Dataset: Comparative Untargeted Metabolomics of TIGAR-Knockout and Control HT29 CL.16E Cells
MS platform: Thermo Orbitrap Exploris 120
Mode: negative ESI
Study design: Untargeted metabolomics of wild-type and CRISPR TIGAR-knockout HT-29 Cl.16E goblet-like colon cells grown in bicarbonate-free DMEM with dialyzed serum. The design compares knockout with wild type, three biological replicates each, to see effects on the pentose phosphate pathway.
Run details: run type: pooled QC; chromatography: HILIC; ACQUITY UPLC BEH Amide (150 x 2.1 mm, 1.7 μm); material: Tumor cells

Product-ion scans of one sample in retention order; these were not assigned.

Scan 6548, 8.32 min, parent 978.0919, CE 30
60-100%: 202.079 | 25-60%: 203.086 | 5-25%: 201.072 | 0-5%: 101.988 531.263

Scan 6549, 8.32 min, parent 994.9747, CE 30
60-100%: 202.079 203.087 | 5-25%: 201.071 | 0-5%: 194.094 202.102 241.236

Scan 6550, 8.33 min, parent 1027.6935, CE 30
60-100%: 202.079 203.087 | 5-25%: 201.071 202.102 | 0-5%: 139.938 200.105 407.988 631.380 859.276

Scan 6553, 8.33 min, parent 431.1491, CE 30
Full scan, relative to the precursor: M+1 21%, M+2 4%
60-100%: 202.079 | 25-60%: 203.086 | 5-25%: 201.071 412.824 | 0-5%: 413.826

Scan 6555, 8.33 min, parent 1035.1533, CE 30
60-100%: 202.079 | 25-60%: 203.087 | 5-25%: 201.071 202.055 202.102 | 0-5%: 162.149 905.007

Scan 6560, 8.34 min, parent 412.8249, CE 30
60-100%: 202.079 | 25-60%: 203.086 | 5-25%: 201.071 412.824

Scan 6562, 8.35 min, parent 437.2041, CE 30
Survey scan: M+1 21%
60-100%: 202.079 | 25-60%: 203.086 | 5-25%: 61.988 78.959 96.970 126.057 197.093 201.071 | 0-5%: 138.056 209.094 239.106 241.120 316.867 418.811

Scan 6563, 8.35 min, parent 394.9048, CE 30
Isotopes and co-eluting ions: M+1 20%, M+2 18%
60-100%: 202.079 | 25-60%: 203.086 | 5-25%: 201.070 376.896 | 0-5%: 274.881 377.895

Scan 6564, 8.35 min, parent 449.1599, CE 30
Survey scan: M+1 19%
60-100%: 202.079 | 25-60%: 203.086 | 5-25%: 201.071 | 0-5%: 87.895 267.137 381.732

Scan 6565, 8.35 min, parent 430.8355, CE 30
60-100%: 202.079 | 25-60%: 203.087 | 5-25%: 201.071 412.823 413.828 | 0-5%: 165.067

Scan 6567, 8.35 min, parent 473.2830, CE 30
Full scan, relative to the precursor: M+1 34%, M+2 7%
60-100%: 202.079 473.282 | 25-60%: 203.086 | 5-25%: 61.988 78.959 201.071 256.962 436.797 | 0-5%: 85.029 112.866 454.787

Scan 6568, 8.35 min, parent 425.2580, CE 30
60-100%: 202.079 | 25-60%: 203.086 | 5-25%: 61.988 201.071 202.055 202.102 425.258

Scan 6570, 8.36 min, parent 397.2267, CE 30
60-100%: 202.079 | 25-60%: 61.988 203.086 | 5-25%: 78.959 201.073 397.227 | 0-5%: 378.837 378.893

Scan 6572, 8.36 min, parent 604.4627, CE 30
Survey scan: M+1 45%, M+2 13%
60-100%: 604.462 | 25-60%: 202.079 203.087 | 5-25%: 78.959 201.071 350.237 | 0-5%: 392.248

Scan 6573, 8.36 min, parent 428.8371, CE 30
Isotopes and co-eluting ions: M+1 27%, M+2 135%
60-100%: 202.079 | 25-60%: 203.086 | 5-25%: 78.959 116.929 201.072

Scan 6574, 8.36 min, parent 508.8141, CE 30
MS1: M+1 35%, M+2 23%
60-100%: 202.079 | 25-60%: 203.086 | 5-25%: 201.071 508.813 | 0-5%: 482.346

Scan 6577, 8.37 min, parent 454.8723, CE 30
60-100%: 202.079 | 25-60%: 203.086 454.874 | 5-25%: 61.988 78.959 201.071 412.824 | 0-5%: 172.959 428.813 436.797

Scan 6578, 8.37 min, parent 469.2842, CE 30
60-100%: 202.079 | 25-60%: 203.086 | 5-25%: 61.988 201.072 469.283

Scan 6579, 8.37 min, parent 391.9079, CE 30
60-100%: 202.079 | 25-60%: 203.086 | 5-25%: 61.988 201.072 292.891 | 0-5%: 116.929

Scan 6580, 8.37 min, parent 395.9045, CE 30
60-100%: 202.079 | 25-60%: 203.086 | 5-25%: 201.071 376.895 377.894 | 0-5%: 78.959 274.881 378.838 378.893

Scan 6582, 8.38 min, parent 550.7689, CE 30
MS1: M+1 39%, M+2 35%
60-100%: 202.079 | 25-60%: 203.086 550.769 | 5-25%: 78.959 201.071 532.758 533.760 | 0-5%: 61.988 116.929

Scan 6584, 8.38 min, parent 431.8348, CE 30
60-100%: 202.079 | 25-60%: 203.086 | 5-25%: 201.071 412.823 413.825 | 0-5%: 414.824

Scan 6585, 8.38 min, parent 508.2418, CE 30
60-100%: 202.079 | 25-60%: 203.086 | 5-25%: 201.072 | 0-5%: 78.959

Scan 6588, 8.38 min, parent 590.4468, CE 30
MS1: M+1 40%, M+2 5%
60-100%: 202.079 | 25-60%: 203.087 | 5-25%: 201.071 339.199 590.450

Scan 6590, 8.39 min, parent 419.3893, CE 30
60-100%: 202.079 | 25-60%: 203.086 | 5-25%: 201.071 419.386

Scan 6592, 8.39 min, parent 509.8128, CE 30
60-100%: 202.079 | 25-60%: 203.086 509.812 | 5-25%: 61.988 78.959 96.970 116.929 201.071 490.805 | 0-5%: 189.092 219.176

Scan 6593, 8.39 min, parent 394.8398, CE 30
60-100%: 202.079 | 25-60%: 203.086 376.895 | 5-25%: 201.071 274.881 377.895 | 0-5%: 78.959 394.842

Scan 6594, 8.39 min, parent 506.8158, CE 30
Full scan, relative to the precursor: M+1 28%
60-100%: 202.079 | 25-60%: 203.086 | 5-25%: 116.929 201.071

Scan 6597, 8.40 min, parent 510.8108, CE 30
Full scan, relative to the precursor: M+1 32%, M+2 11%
60-100%: 202.079 | 25-60%: 203.086 510.811 | 5-25%: 61.988 78.959 96.970 154.948 172.958 201.071

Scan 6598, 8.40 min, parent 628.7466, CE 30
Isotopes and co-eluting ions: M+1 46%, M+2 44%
60-100%: 202.079 | 25-60%: 203.086 | 5-25%: 201.072 592.727 610.739

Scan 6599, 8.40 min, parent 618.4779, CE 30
60-100%: 202.079 | 25-60%: 203.087 | 5-25%: 201.071 618.476 | 0-5%: 78.959

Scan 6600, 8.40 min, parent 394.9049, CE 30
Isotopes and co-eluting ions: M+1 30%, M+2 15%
60-100%: 202.079 | 25-60%: 203.086 | 5-25%: 201.072 377.895 378.833 378.893 | 0-5%: 61.988 78.959

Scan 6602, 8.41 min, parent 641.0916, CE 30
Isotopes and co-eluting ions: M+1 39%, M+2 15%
60-100%: 202.079 | 25-60%: 203.086 | 5-25%: 78.959 94.997 173.025 201.071 311.171 622.762 | 0-5%: 96.970 96.993

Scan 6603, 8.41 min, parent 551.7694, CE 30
60-100%: 202.079 | 25-60%: 203.086 | 5-25%: 201.072 532.763 533.756 534.762 551.770

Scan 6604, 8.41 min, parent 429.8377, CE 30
60-100%: 202.079 412.824 | 25-60%: 116.929 203.086 | 5-25%: 117.929 165.068 201.072 | 0-5%: 78.959 119.017 126.056 153.067 221.088

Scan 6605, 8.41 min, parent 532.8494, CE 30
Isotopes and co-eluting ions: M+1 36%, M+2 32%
60-100%: 202.079 | 25-60%: 203.086 | 5-25%: 201.072 202.102 532.849 | 0-5%: 78.959 514.767

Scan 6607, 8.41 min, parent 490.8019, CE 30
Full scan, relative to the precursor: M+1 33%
60-100%: 202.079 | 25-60%: 203.086 490.804 | 5-25%: 61.988 78.959 96.970 116.929 154.063 201.071 454.778 | 0-5%: 119.016 131.034 299.012 299.369 412.830

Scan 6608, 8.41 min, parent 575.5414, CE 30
60-100%: 202.079 | 25-60%: 203.086 281.249 | 5-25%: 201.072 | 0-5%: 78.959 149.891 358.298

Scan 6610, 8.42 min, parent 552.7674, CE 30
60-100%: 202.079 | 25-60%: 203.086 | 5-25%: 201.071 202.055 202.102 534.755 552.765 | 0-5%: 417.133 511.435

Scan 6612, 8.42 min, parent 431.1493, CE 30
60-100%: 412.825 | 25-60%: 413.824 | 5-25%: 116.929 202.079 203.086 | 0-5%: 126.056 153.067 165.067 249.125 267.135

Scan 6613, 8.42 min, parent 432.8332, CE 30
60-100%: 202.079 | 25-60%: 203.086 414.823 | 5-25%: 78.959 80.966 201.072 413.823 415.825 | 0-5%: 55.012 90.065 355.237

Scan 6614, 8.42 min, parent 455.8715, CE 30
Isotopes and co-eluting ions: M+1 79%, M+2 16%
60-100%: 202.079 | 25-60%: 203.086 | 5-25%: 201.071 202.055 438.798 455.869 | 0-5%: 62.083 78.959 86.073 412.827

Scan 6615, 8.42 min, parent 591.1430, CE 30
60-100%: 202.079 | 25-60%: 203.086 | 5-25%: 201.072 339.199 | 0-5%: 78.960 122.960 567.779

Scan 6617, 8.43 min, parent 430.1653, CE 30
60-100%: 412.824 | 5-25%: 116.929 117.929 153.067 165.067 202.079 203.086 | 0-5%: 119.017 126.056 292.130

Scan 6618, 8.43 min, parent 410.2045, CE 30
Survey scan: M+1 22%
60-100%: 202.079 | 25-60%: 203.086 | 5-25%: 116.929 201.071 202.055 | 0-5%: 78.959 290.116

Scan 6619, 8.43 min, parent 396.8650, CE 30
60-100%: 202.079 | 25-60%: 203.086 | 5-25%: 78.959 201.071 377.894 378.837 378.893 396.864 | 0-5%: 51.079 61.989 137.939 275.881

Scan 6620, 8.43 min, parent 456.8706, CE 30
60-100%: 202.079 | 25-60%: 203.086 | 5-25%: 201.070 456.873 | 0-5%: 78.959 103.929 336.873 352.772 438.870

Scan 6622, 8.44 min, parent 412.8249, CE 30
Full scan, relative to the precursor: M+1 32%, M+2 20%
60-100%: 412.824 | 25-60%: 202.079 | 5-25%: 203.086 394.837 | 0-5%: 55.951 61.988 78.959 110.026 116.928 119.016 135.945 196.994 201.071 221.029 330.663 341.054 350.184

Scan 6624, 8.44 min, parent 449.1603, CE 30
60-100%: 202.079 | 25-60%: 203.087 | 5-25%: 201.071 412.823 | 0-5%: 76.875 78.959 249.125

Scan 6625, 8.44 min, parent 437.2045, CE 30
60-100%: 202.079 | 25-60%: 203.086 | 5-25%: 78.959 201.072 202.102 418.877 | 0-5%: 126.056

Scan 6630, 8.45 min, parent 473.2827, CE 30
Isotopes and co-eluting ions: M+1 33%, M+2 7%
60-100%: 202.079 | 25-60%: 203.086 473.281 | 5-25%: 201.072

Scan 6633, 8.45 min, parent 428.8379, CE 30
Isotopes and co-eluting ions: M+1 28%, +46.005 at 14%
60-100%: 202.079 | 25-60%: 116.929 203.086 | 5-25%: 201.072 | 0-5%: 78.959

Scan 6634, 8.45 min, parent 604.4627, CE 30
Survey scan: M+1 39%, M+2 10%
60-100%: 202.079 | 25-60%: 203.087 604.462 | 5-25%: 201.072 350.237

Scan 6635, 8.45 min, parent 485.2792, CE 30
60-100%: 202.079 | 25-60%: 203.086 | 5-25%: 201.072 485.280 | 0-5%: 60.996 78.959 311.171

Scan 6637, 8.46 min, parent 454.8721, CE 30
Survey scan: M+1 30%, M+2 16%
60-100%: 454.874 | 25-60%: 202.079 203.086 | 5-25%: 78.959 201.072 412.825 436.799 | 0-5%: 61.988 96.970 129.068 135.944 154.949 172.957 202.057 202.102 274.882 413.825 435.798 437.802 445.797

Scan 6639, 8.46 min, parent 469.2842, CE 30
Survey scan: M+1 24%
60-100%: 202.079 | 25-60%: 203.086 | 5-25%: 61.989 201.071 469.283 | 0-5%: 292.893

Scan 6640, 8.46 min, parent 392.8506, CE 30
60-100%: 202.079 | 25-60%: 203.086 | 5-25%: 61.988 116.929 201.072 392.852 | 0-5%: 212.192 274.881 318.960

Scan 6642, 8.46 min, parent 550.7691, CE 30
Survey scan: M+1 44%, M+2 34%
60-100%: 202.079 550.769 | 25-60%: 203.086 532.757 | 5-25%: 78.959 201.071 533.757 | 0-5%: 96.969 116.929 202.055 255.232 274.883 334.936 514.761 532.860

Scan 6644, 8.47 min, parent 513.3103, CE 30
60-100%: 202.079 | 25-60%: 203.086 | 5-25%: 201.071 339.200 513.310

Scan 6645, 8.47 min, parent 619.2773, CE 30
60-100%: 202.079 | 25-60%: 203.087 | 5-25%: 201.071 | 0-5%: 325.184

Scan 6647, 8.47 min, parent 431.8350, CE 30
60-100%: 412.825 413.824 | 25-60%: 202.079 414.823 | 5-25%: 80.965 116.929 119.017 203.086 249.125 267.135 | 0-5%: 78.959 85.030 136.077 153.067 165.068 201.072 223.145

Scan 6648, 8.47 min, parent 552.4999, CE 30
60-100%: 202.079 203.086 | 5-25%: 201.071 202.055 534.759 | 0-5%: 87.964 533.760 552.503

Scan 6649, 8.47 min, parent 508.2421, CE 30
60-100%: 202.079 | 25-60%: 203.086 | 5-25%: 116.929 201.072
